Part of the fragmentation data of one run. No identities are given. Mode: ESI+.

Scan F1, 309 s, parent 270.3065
mz | int
---: | ---:
83.0387 | 1
86.0752 | 1
100.0564 | 1
100.0922 | 2
102.1097 | 6
114.1120 | 1
114.9008 | 1
122.9866 | 1
135.0634 | 1
145.0075 | 1
164.9052 | 1
184.1912 | 4
186.2080 | 19
186.2352 | 1
187.2106 | 3
196.9350 | 1
197.0064 | 1
206.9115 | 1
211.1304 | 1
220.9232 | 1
237.0414 | 1
239.0583 | 1
242.9061 | 1
246.8967 | 1
254.2363 | 1
270.3064 | 100

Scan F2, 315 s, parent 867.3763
mz | int
---: | ---:
86.0760 | 3
90.9567 | 4
123.0238 | 3
158.9486 | 8
171.0653 | 3
200.1289 | 3
203.0925 | 4
226.9344 | 4
233.9528 | 3
332.9182 | 3
360.8581 | 3
418.2075 | 3
437.1871 | 6
453.1639 | 100
454.1654 | 42
455.1608 | 17
456.1657 | 6
458.9350 | 3
460.1860 | 3
475.2651 | 3
566.7912 | 3
572.7819 | 4
590.7929 | 3
618.9464 | 3
620.7692 | 5
722.8376 | 4
730.0658 | 3
741.5464 | 4

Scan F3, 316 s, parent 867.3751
mz | int
---: | ---:
90.9570 | 7
132.9741 | 6
157.0530 | 3
166.0934 | 3
168.0602 | 4
169.1193 | 4
198.0672 | 4
271.0692 | 3
271.1603 | 4
325.1906 | 4
326.8861 | 4
397.9492 | 5
437.1912 | 6
449.9484 | 4
453.1654 | 100
454.1624 | 20
455.1686 | 17
456.1566 | 8
524.8553 | 3
529.0482 | 4
582.7745 | 4
594.8218 | 4
610.7240 | 4
648.0613 | 3
673.4048 | 4
717.7975 | 4
806.4338 | 4
815.8241 | 4

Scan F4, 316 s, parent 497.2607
mz | int
---: | ---:
83.0404 | 83
84.0443 | 10
84.9434 | 11
90.9585 | 17
98.9567 | 13
102.0388 | 12
116.9633 | 12
119.0660 | 11
124.9743 | 9
158.9473 | 18
184.9976 | 18
211.1326 | 14
214.8677 | 16
220.9319 | 9
232.9145 | 9
259.0573 | 14
266.1646 | 9
269.9685 | 9
298.8936 | 15
362.9413 | 9
435.2352 | 10
437.1912 | 100
438.1872 | 8
438.2185 | 16
453.2442 | 10
454.2586 | 10
484.8057 | 14
489.1768 | 14

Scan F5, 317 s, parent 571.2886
mz | int
---: | ---:
86.0410 | 8
134.9856 | 5
158.9482 | 13
173.0053 | 5
194.9216 | 5
203.0193 | 7
243.1232 | 7
264.9152 | 4
288.1356 | 8
298.8605 | 6
318.8347 | 6
330.8601 | 7
352.9775 | 5
354.8921 | 5
373.1715 | 6
383.0041 | 8
388.9865 | 10
401.9481 | 5
431.0269 | 7
437.1132 | 6
437.1868 | 100
438.1920 | 30
483.2602 | 8
487.0428 | 8
504.1730 | 6
520.0545 | 5
569.2576 | 4
569.3371 | 9

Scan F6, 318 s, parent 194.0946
mz | int
---: | ---:
82.9230 | 5
83.9122 | 4
84.9413 | 11
88.9494 | 4
95.0319 | 7
97.0488 | 6
107.0302 | 58
108.0337 | 13
110.0213 | 5
118.0219 | 7
121.0116 | 6
135.0276 | 100
136.0268 | 6
137.1047 | 4
140.9873 | 9
176.0535 | 8
186.9270 | 4

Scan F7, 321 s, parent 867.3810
mz | int
---: | ---:
84.0599 | 5
128.9392 | 5
129.0833 | 5
158.8899 | 6
158.9478 | 5
188.0747 | 6
216.9076 | 5
226.9430 | 15
282.9711 | 6
346.1225 | 8
350.8765 | 8
398.8740 | 5
404.9289 | 9
438.1810 | 5
453.1641 | 100
454.1385 | 7
454.1745 | 20
455.1586 | 8
478.9091 | 4
525.7823 | 6
531.3088 | 5
554.1071 | 5
593.9651 | 4
662.7419 | 5
710.3809 | 5
742.0259 | 5
849.4324 | 4
865.4388 | 4

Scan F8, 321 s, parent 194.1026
mz | int
---: | ---:
95.0291 | 8
96.0344 | 9
105.0269 | 10
107.0303 | 18
108.9117 | 6
118.9340 | 10
135.0291 | 100
163.0230 | 5
194.1015 | 5

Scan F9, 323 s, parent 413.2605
mz | int
---: | ---:
80.9271 | 9
91.0343 | 19
99.0243 | 8
107.0680 | 22
118.0235 | 7
119.0682 | 100
120.0727 | 15
135.0629 | 13
136.0669 | 5
213.0778 | 6
224.9298 | 6
230.9042 | 7
235.0156 | 7
284.8703 | 6
294.8893 | 4
395.2385 | 4
413.2637 | 36

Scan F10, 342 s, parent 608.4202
mz | int
---: | ---:
147.1013 | 2
161.1201 | 2
195.1244 | 3
201.1507 | 2
213.1515 | 1
215.1671 | 3
221.1405 | 3
247.1604 | 2
249.1735 | 2
261.1754 | 2
275.1940 | 2
339.2623 | 4
357.2726 | 100
358.2756 | 26
359.2796 | 4
394.2521 | 2
403.2624 | 5
403.7721 | 2
412.2702 | 3
412.7654 | 3
421.2717 | 2
431.2470 | 13
432.2456 | 3
449.2521 | 24
450.2595 | 6
467.2636 | 17
468.2690 | 4
608.4221 | 4

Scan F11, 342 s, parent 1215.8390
mz | int
---: | ---:
431.2528 | 3
437.2599 | 14
438.2635 | 2
627.3893 | 2
823.5424 | 100
824.5452 | 53
825.5477 | 16
826.5546 | 4
827.5508 | 2
829.5606 | 32
830.5644 | 10

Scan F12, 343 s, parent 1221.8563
mz | int
---: | ---:
437.2601 | 54
438.2622 | 15
455.2749 | 2
811.5577 | 1
823.5422 | 5
824.5473 | 13
825.5473 | 16
826.5507 | 4
827.5303 | 4
828.5441 | 2
829.5605 | 100
830.5641 | 57
831.5647 | 10
832.5765 | 5

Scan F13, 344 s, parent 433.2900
mz | int
---: | ---:
95.0670 | 6
107.0678 | 6
109.0818 | 5
121.0816 | 4
133.0846 | 5
147.1002 | 11
149.1187 | 10
157.0859 | 4
161.1199 | 17
173.1222 | 5
181.1115 | 6
195.1226 | 8
215.1673 | 15
243.1988 | 5
247.1597 | 9
261.1732 | 5
275.1890 | 8
321.2483 | 7
339.2618 | 8
357.2727 | 79
358.2778 | 29
395.2224 | 26
396.2269 | 7
413.2299 | 39
414.2385 | 13
415.2534 | 4
431.2438 | 100
431.3294 | 5

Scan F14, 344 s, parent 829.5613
mz | int
---: | ---:
303.1318 | 1
311.2678 | 1
357.2783 | 1
358.2737 | 2
415.2768 | 10
416.2836 | 2
433.2890 | 3
434.2734 | 1
437.1908 | 27
437.2605 | 100
438.1922 | 5
438.2624 | 22
439.2021 | 2
439.2674 | 5
450.2600 | 1
451.2610 | 2
455.2679 | 3
456.2898 | 1
757.5120 | 2
793.5537 | 1
825.5665 | 1
827.5350 | 1

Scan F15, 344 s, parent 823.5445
mz | int
---: | ---:
120.0648 | 3
185.1312 | 4
340.0950 | 4
357.2723 | 4
373.2841 | 5
415.2839 | 10
416.2766 | 7
427.1448 | 3
431.2526 | 29
432.2491 | 8
433.2018 | 5
437.1904 | 4
437.2614 | 18
438.2749 | 5
449.2565 | 7
455.2777 | 5
548.2385 | 5
609.8934 | 4
618.3816 | 6
627.3873 | 18
627.8958 | 41
628.4093 | 7
629.2402 | 4
655.6896 | 4
671.3664 | 3
711.7375 | 4
757.5111 | 5
823.5444 | 100

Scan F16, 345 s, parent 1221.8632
mz | int
---: | ---:
432.2783 | 1
437.2601 | 66
438.2632 | 19
439.2656 | 3
450.2567 | 1
455.2727 | 1
758.5281 | 1
793.5276 | 1
823.5446 | 6
824.5452 | 13
825.5498 | 16
826.5553 | 3
827.5355 | 3
828.5458 | 2
829.5611 | 100
830.5654 | 47
831.5660 | 13
832.5630 | 3

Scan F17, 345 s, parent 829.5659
mz | int
---: | ---:
177.1481 | 2
357.2682 | 2
415.2795 | 13
416.2829 | 5
431.1230 | 1
434.2455 | 2
434.2981 | 2
437.1888 | 34
437.2595 | 100
437.3188 | 1
438.1910 | 8
438.2626 | 26
439.2665 | 3
441.2479 | 1
455.2702 | 4
471.2605 | 2
612.7068 | 1
618.8836 | 1
635.8843 | 1
648.3598 | 1
648.4184 | 1
755.5283 | 1
757.5130 | 4
775.5409 | 2
825.5673 | 1
826.5354 | 1
829.5553 | 8

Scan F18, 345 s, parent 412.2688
mz | int
---: | ---:
81.0491 | 5
95.0680 | 11
107.0650 | 8
119.0683 | 10
121.0855 | 7
133.0883 | 11
135.0997 | 8
149.1160 | 9
161.1171 | 11
163.1293 | 5
167.0957 | 5
175.1336 | 4
201.1504 | 4
203.1648 | 6
215.1705 | 14
221.1411 | 10
235.1555 | 12
243.2008 | 6
247.1597 | 7
248.1650 | 5
261.1798 | 8
263.1905 | 5
275.1942 | 22
339.2591 | 5
357.2746 | 100
358.2755 | 42
359.2898 | 5
395.2236 | 9

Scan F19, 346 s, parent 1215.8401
mz | int
---: | ---:
431.2589 | 2
437.2613 | 17
438.2653 | 2
627.3915 | 1
823.5422 | 100
824.5444 | 56
825.5499 | 16
826.5414 | 4
827.5411 | 3
828.5379 | 1
829.5590 | 36
830.5657 | 7

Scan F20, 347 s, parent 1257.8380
mz | int
---: | ---:
357.2715 | 2
437.2597 | 1
438.2652 | 1
473.2385 | 100
474.2419 | 23
475.2351 | 28
476.2418 | 5
829.5501 | 4
830.5565 | 2
851.5327 | 2
861.4926 | 1
865.5349 | 7
866.5359 | 4
867.5344 | 4
868.5326 | 2

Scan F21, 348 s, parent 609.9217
mz | int
---: | ---:
121.0825 | 2
147.1009 | 3
161.1141 | 2
167.0906 | 2
195.1241 | 2
201.1519 | 2
203.1720 | 3
215.1685 | 3
247.1549 | 2
248.1606 | 2
261.1714 | 3
263.1907 | 2
321.2574 | 3
339.2656 | 4
357.2719 | 100
358.2784 | 24
359.2784 | 7
394.2572 | 4
394.7545 | 2
403.2603 | 2
412.2627 | 2
415.2734 | 3
421.2711 | 3
431.2429 | 9
449.2550 | 17
450.2591 | 4
467.2665 | 9
468.2695 | 5

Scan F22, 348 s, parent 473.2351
mz | int
---: | ---:
80.9264 | 22
140.0533 | 24
239.0959 | 14
277.1315 | 9
356.1631 | 13
357.2736 | 8
360.1570 | 8
361.9982 | 8
365.6801 | 8
367.1995 | 11
395.2239 | 15
396.2257 | 9
413.2269 | 18
413.5048 | 7
415.2383 | 10
415.2777 | 100
416.2798 | 34
423.2396 | 8
431.2434 | 59
432.2506 | 12
433.2389 | 8
433.2869 | 18
437.2589 | 42
438.1786 | 7
449.2505 | 61
450.2364 | 8
451.2683 | 7
467.2629 | 25

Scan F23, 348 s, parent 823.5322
mz | int
---: | ---:
158.9481 | 8
249.1563 | 8
309.1667 | 11
357.2704 | 8
415.2822 | 36
416.2851 | 19
431.2437 | 100
432.2741 | 17
437.1877 | 31
437.2564 | 96
439.2601 | 8
447.2392 | 8
449.1823 | 10
449.2519 | 88
450.2562 | 26
467.2638 | 84
468.2661 | 28
514.2937 | 11
547.2393 | 11
548.2375 | 10
596.3700 | 8
600.8680 | 8
609.3860 | 9
609.8986 | 7
627.3954 | 31
627.7977 | 8
642.1835 | 8
805.5200 | 10

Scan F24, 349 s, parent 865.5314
mz | int
---: | ---:
80.9260 | 9
82.9242 | 5
85.0560 | 4
130.0924 | 6
144.0502 | 5
176.0178 | 4
235.0299 | 7
304.0997 | 5
367.1570 | 4
385.3383 | 4
389.7892 | 5
416.2802 | 4
437.2643 | 16
449.2433 | 5
473.1601 | 5
473.2362 | 100
474.2400 | 24
475.2415 | 12
475.7004 | 4
476.2353 | 8
476.4626 | 5
499.2206 | 5
547.2463 | 5
626.3607 | 6
635.2979 | 4
662.6707 | 4
823.5469 | 12
843.0295 | 7

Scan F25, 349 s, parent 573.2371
mz | int
---: | ---:
110.0545 | 9
128.9388 | 10
156.0267 | 7
157.1186 | 10
183.1364 | 11
223.0010 | 7
357.2715 | 15
412.2454 | 9
414.2414 | 23
416.2833 | 7
417.0862 | 13
417.2700 | 7
433.2592 | 7
437.2031 | 9
437.2583 | 100
438.2763 | 40
439.2767 | 16
444.2546 | 14
449.2433 | 9
450.2560 | 12
466.9632 | 10
467.2623 | 7
505.2479 | 31
507.2658 | 7
529.2064 | 9
532.1281 | 10
549.1940 | 8
573.2415 | 7

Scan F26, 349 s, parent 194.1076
mz | int
---: | ---:
79.0340 | 11
83.9105 | 9
95.0643 | 7
98.9842 | 8
103.0339 | 5
107.0317 | 78
107.0731 | 5
108.0379 | 13
109.0382 | 7
135.0276 | 100
136.0352 | 21
149.0903 | 11
194.1065 | 20

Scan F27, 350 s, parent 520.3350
mz | int
---: | ---:
86.0760 | 15
104.0883 | 19
106.9902 | 7
124.9857 | 9
125.0507 | 9
127.0554 | 8
128.9374 | 7
184.0601 | 89
185.0594 | 6
232.8995 | 9
290.9748 | 7
372.9086 | 7
390.9793 | 6
395.2229 | 7
413.1750 | 6
413.2402 | 20
414.2369 | 11
415.2930 | 8
431.2415 | 72
432.2528 | 16
433.5276 | 10
437.2626 | 21
449.2499 | 100
450.2570 | 36
456.2190 | 7
467.2679 | 65
468.2713 | 17
477.2540 | 21

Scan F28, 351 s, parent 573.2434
mz | int
---: | ---:
86.0774 | 8
111.0312 | 11
158.9492 | 8
159.0647 | 9
166.0055 | 8
179.0800 | 9
216.9275 | 13
312.0137 | 7
357.2751 | 9
369.7355 | 7
395.2266 | 10
415.2697 | 8
416.2393 | 9
431.7438 | 10
432.2444 | 7
437.2625 | 100
437.9516 | 6
438.2600 | 44
439.2654 | 10
449.2525 | 11
468.2649 | 8
493.2006 | 8
505.2351 | 12
506.2826 | 10
515.2584 | 7
529.2031 | 13
534.2303 | 6
535.1725 | 8

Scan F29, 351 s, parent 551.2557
mz | int
---: | ---:
79.0329 | 5
140.0519 | 4
157.0710 | 4
178.0814 | 5
182.8978 | 4
229.9798 | 5
290.9081 | 5
321.1178 | 4
380.2556 | 4
400.1931 | 6
401.9605 | 4
413.2244 | 4
416.1983 | 4
424.1962 | 4
429.1888 | 4
431.2476 | 7
432.2401 | 7
437.2597 | 100
438.2711 | 16
447.2033 | 5
450.2523 | 4
458.1405 | 5
487.1632 | 4
492.1971 | 4
505.2551 | 22
506.2495 | 11
517.2351 | 4
549.3411 | 5

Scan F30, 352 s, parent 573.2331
mz | int
---: | ---:
82.9253 | 13
179.0676 | 8
237.0984 | 8
276.1166 | 10
304.9148 | 10
313.1375 | 8
334.8787 | 9
335.9329 | 10
360.3246 | 6
369.1888 | 10
370.8962 | 10
381.2605 | 10
400.8341 | 9
403.2764 | 7
413.2304 | 15
434.2883 | 10
437.2589 | 100
438.2718 | 14
439.2603 | 16
467.2602 | 19
479.9872 | 13
503.9635 | 9
505.2474 | 41
506.2401 | 7
506.9602 | 10
515.3165 | 7
544.1986 | 6
570.3106 | 8

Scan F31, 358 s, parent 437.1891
mz | int
---: | ---:
84.0627 | 13
90.9557 | 7
133.0464 | 6
139.9867 | 8
161.0786 | 8
187.1277 | 5
187.9997 | 9
217.0382 | 7
230.8922 | 10
232.8987 | 7
232.9902 | 6
263.8429 | 7
275.0060 | 6
280.0208 | 7
295.9719 | 13
300.1132 | 5
324.1288 | 5
344.8340 | 7
351.2224 | 9
351.8868 | 7
404.2863 | 10
410.2052 | 5
434.2359 | 6
435.2996 | 6
437.1914 | 100

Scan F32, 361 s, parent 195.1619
mz | int
---: | ---:
83.0296 | 15
91.0333 | 8
98.9574 | 8
107.0309 | 20
120.0618 | 7
135.0271 | 100
137.0015 | 6
139.0958 | 22
166.0907 | 8

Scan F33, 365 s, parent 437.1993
mz | int
---: | ---:
90.9542 | 98
116.0615 | 54
128.9370 | 42
130.9498 | 70
149.1159 | 48
158.9463 | 56
176.9573 | 70
218.0332 | 72
234.9206 | 58
234.9801 | 70
239.0553 | 100
243.1565 | 48
303.1159 | 56
304.9630 | 60
360.9286 | 84
403.2984 | 42
434.1297 | 76

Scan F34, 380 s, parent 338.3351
mz | int
---: | ---:
79.0337 | 21
81.0516 | 51
82.0532 | 13
83.0301 | 18
83.0648 | 78
85.0831 | 19
86.0396 | 17
86.0772 | 21
93.0505 | 21
95.0658 | 49
97.0450 | 50
97.0819 | 71
100.0582 | 59
107.0665 | 27
109.0851 | 50
111.0611 | 42
111.0994 | 29
114.0729 | 52
121.0841 | 100
125.1193 | 14
128.0898 | 12
128.1248 | 27
135.1011 | 54
136.1060 | 27
149.1189 | 43
154.1191 | 12
303.2948 | 14
321.3141 | 16

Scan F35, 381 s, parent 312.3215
mz | int
---: | ---:
90.9446 | 5
90.9544 | 6
175.0177 | 5
179.0206 | 8
186.1742 | 16
247.0424 | 10
312.3174 | 100

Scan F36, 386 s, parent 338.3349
mz | int
---: | ---:
79.0336 | 14
81.0499 | 36
83.0654 | 100
84.0686 | 13
85.0810 | 17
93.0506 | 36
95.0665 | 65
97.0465 | 23
97.0820 | 75
100.0576 | 27
107.0685 | 23
109.0827 | 20
111.0634 | 43
111.0995 | 13
114.0750 | 46
121.0848 | 36
123.1003 | 21
125.0781 | 26
128.0909 | 19
135.1003 | 55
137.1172 | 12
139.0967 | 20
149.1186 | 28
156.1232 | 16
177.1501 | 14
198.1715 | 13
303.2953 | 20
338.3368 | 35

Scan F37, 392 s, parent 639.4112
mz | int
---: | ---:
90.9567 | 10
121.0652 | 7
152.9564 | 6
158.9477 | 19
200.9370 | 11
226.8869 | 8
226.9410 | 11
227.9467 | 12
228.8911 | 6
232.9075 | 6
234.9542 | 12
258.9908 | 6
270.0928 | 7
301.1357 | 25
306.2112 | 9
311.2795 | 6
340.1469 | 8
347.1320 | 10
351.1382 | 10
379.2426 | 7
392.8085 | 8
416.8867 | 9
459.1333 | 9
468.9567 | 7
574.2400 | 7
574.8800 | 6
626.3831 | 8
639.4036 | 100

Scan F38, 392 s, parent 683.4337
mz | int
---: | ---:
90.9570 | 23
109.0784 | 9
119.0694 | 9
120.9659 | 7
140.9417 | 10
158.9502 | 15
220.1521 | 8
226.9296 | 9
242.9302 | 7
288.6923 | 8
302.7936 | 10
303.9729 | 11
340.9997 | 8
341.2347 | 12
343.0154 | 7
345.0475 | 9
345.2414 | 9
347.2311 | 12
349.1394 | 9
351.1751 | 8
364.8651 | 7
382.8846 | 6
439.0936 | 7
598.8608 | 7
613.3576 | 8
642.0150 | 12
680.4752 | 8
683.4301 | 100

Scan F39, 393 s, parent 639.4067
mz | int
---: | ---:
90.9601 | 5
128.9377 | 11
158.9489 | 14
163.1310 | 5
164.9146 | 5
165.0726 | 5
172.0232 | 4
184.8756 | 5
200.9439 | 12
202.9837 | 5
226.8700 | 7
259.1187 | 5
298.9576 | 5
302.1301 | 5
360.3162 | 5
392.8073 | 5
402.8572 | 4
433.1201 | 4
437.2689 | 6
438.1834 | 4
500.3682 | 6
501.2046 | 4
505.0287 | 4
581.3444 | 5
619.2336 | 4
636.4525 | 8
637.4426 | 5
639.4029 | 100

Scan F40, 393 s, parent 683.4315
mz | int
---: | ---:
119.0693 | 16
141.0342 | 8
158.9460 | 27
200.9385 | 51
226.9336 | 21
264.9189 | 9
283.2433 | 8
289.0773 | 10
300.1456 | 8
315.1778 | 7
340.8813 | 9
349.2611 | 9
357.1387 | 6
379.9067 | 6
394.8964 | 8
398.8345 | 8
415.8177 | 8
457.2558 | 7
487.2824 | 8
509.3258 | 12
534.2338 | 6
589.8028 | 11
600.7889 | 10
640.1561 | 9
643.0065 | 7
680.4774 | 6
681.2574 | 10
683.4330 | 100

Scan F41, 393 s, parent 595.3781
mz | int
---: | ---:
102.9997 | 10
103.9669 | 7
104.0522 | 8
121.0111 | 7
158.9431 | 6
184.8788 | 34
200.9393 | 27
223.0916 | 6
224.9240 | 9
226.1366 | 6
227.0719 | 8
252.8630 | 14
283.2607 | 7
285.8031 | 6
304.8477 | 8
311.2874 | 8
320.8572 | 9
321.8590 | 6
323.0339 | 6
326.8931 | 6
375.1960 | 10
409.1000 | 9
501.1208 | 6
509.2765 | 6
576.2037 | 7
586.2546 | 6
593.4658 | 6
595.3854 | 100

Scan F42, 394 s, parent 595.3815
mz | int
---: | ---:
121.0152 | 8
156.9942 | 6
158.9551 | 7
184.0534 | 6
243.1437 | 6
252.8713 | 16
253.8659 | 5
254.8716 | 6
257.1017 | 6
259.1571 | 6
261.1450 | 4
286.9283 | 5
287.1430 | 4
296.3245 | 6
312.2884 | 7
320.1031 | 5
321.8623 | 5
323.1872 | 6
399.2920 | 5
420.8947 | 6
455.2318 | 9
477.2040 | 7
478.2028 | 5
483.0052 | 4
502.6046 | 5
576.3331 | 5
592.4261 | 7
595.3811 | 100

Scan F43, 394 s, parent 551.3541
mz | int
---: | ---:
106.0577 | 7
128.9370 | 18
158.9893 | 8
171.0520 | 8
207.0169 | 5
244.1161 | 10
262.2370 | 5
296.3206 | 6
297.1626 | 9
307.1473 | 6
331.0470 | 4
333.1227 | 10
345.2281 | 8
362.8446 | 5
364.1271 | 7
366.8099 | 4
367.1621 | 7
371.1632 | 6
415.2821 | 7
437.2553 | 5
448.2654 | 7
466.2432 | 6
492.3779 | 7
507.2997 | 8
548.2845 | 7
548.5272 | 6
549.4542 | 5
551.3516 | 100

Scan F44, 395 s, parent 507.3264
mz | int
---: | ---:
128.9364 | 16
200.0913 | 7
203.1642 | 9
227.0105 | 11
230.1124 | 12
279.1456 | 6
304.9640 | 11
332.7972 | 8
339.1107 | 7
346.7873 | 5
374.8897 | 6
378.9048 | 9
393.2211 | 5
431.2808 | 10
435.1979 | 7
505.3474 | 7
505.3932 | 10
507.3240 | 100

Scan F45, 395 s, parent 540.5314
mz | int
---: | ---:
86.0760 | 3
90.9570 | 5
128.9392 | 4
164.0681 | 5
198.1095 | 4
200.9379 | 100
201.9360 | 9
207.1152 | 4
256.2539 | 3
265.0899 | 5
268.9311 | 13
283.2529 | 3
334.9576 | 5
336.9206 | 12
337.1205 | 3
352.2560 | 4
373.2928 | 4
384.7674 | 4
406.9032 | 4
472.3560 | 5
477.2171 | 7
482.0651 | 4
485.9339 | 4
526.4166 | 4
537.2511 | 4
537.4028 | 9
538.4028 | 6
540.5359 | 12

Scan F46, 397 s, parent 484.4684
mz | int
---: | ---:
85.0806 | 7
88.0574 | 19
90.9608 | 8
128.9375 | 12
133.0682 | 8
135.0269 | 6
164.9308 | 6
182.9406 | 10
200.1869 | 9
202.2049 | 7
211.0195 | 5
227.1917 | 5
228.2223 | 91
229.2208 | 19
230.2332 | 7
255.2216 | 53
256.2257 | 7
256.2542 | 10
274.2707 | 6
283.2534 | 100
284.2526 | 16
307.1669 | 6
311.2899 | 6
327.1623 | 6
430.3181 | 7
437.2784 | 8
438.2780 | 5
484.4701 | 40

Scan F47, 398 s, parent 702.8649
mz | int
---: | ---:
90.9584 | 10
113.0419 | 7
158.9501 | 26
217.0898 | 7
226.9395 | 100
264.9244 | 5
294.8589 | 13
298.9676 | 6
336.9204 | 6
362.9315 | 7
365.1221 | 5
367.0240 | 5
367.2465 | 6
368.8606 | 7
377.1548 | 5
377.2585 | 6
384.9721 | 5
430.9128 | 9
432.8266 | 10
437.2057 | 7
456.2098 | 5
468.7437 | 6
497.3074 | 7
513.4051 | 6
523.7781 | 8
542.8478 | 5
630.7773 | 6
633.3965 | 7

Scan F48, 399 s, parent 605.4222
mz | int
---: | ---:
90.1013 | 9
90.9557 | 4
128.9343 | 9
158.9519 | 11
174.9391 | 4
190.9295 | 7
200.9406 | 93
221.1262 | 5
232.8929 | 5
238.9126 | 4
253.8642 | 5
267.1876 | 4
284.8388 | 6
304.8509 | 7
317.8682 | 6
321.2344 | 4
333.2064 | 5
336.9142 | 12
346.7683 | 4
404.8179 | 5
404.9151 | 6
429.3695 | 4
436.8855 | 6
473.3172 | 5
536.0218 | 6
536.2775 | 6
590.2973 | 9
605.4221 | 100

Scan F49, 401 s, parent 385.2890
mz | int
---: | ---:
116.0408 | 11
121.0469 | 12
184.8742 | 8
213.0447 | 6
260.1216 | 8
271.1967 | 7
315.1841 | 7
328.0938 | 12
340.2198 | 6
343.1286 | 10
382.3928 | 10
385.2880 | 100

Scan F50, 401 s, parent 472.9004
mz | int
---: | ---:
129.9693 | 5
134.9884 | 10
154.9575 | 4
158.9464 | 19
162.9242 | 5
179.1132 | 7
200.9394 | 100
201.9449 | 5
226.8683 | 5
226.9423 | 6
268.2088 | 7
268.9234 | 7
283.2496 | 5
336.9176 | 6
384.7621 | 7
405.3102 | 3
406.0995 | 7
431.2965 | 5
435.1971 | 7
443.2504 | 4
447.3751 | 6
470.4758 | 4

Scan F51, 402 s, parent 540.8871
mz | int
---: | ---:
88.0574 | 5
133.9655 | 4
156.9734 | 6
184.8733 | 7
184.9511 | 5
200.9388 | 100
202.9449 | 5
211.0383 | 6
226.8602 | 13
226.9423 | 6
252.1728 | 6
256.2529 | 20
257.2468 | 4
258.2599 | 4
283.2368 | 5
284.1839 | 4
284.3158 | 5
292.8592 | 5
311.2870 | 10
315.1880 | 7
315.3018 | 4
320.9898 | 5
343.0230 | 4
369.1771 | 5
430.8292 | 5
538.2401 | 7
538.3301 | 6
539.2026 | 4

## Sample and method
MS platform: maXis
Study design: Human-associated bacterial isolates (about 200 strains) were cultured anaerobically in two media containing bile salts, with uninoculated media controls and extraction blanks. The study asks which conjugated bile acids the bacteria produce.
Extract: methanol
Time: 72 h anaerobic incubation
Method: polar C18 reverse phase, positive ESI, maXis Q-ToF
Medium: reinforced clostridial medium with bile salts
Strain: Peptostreptococcus sp. CC14N
Run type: medium control
Project: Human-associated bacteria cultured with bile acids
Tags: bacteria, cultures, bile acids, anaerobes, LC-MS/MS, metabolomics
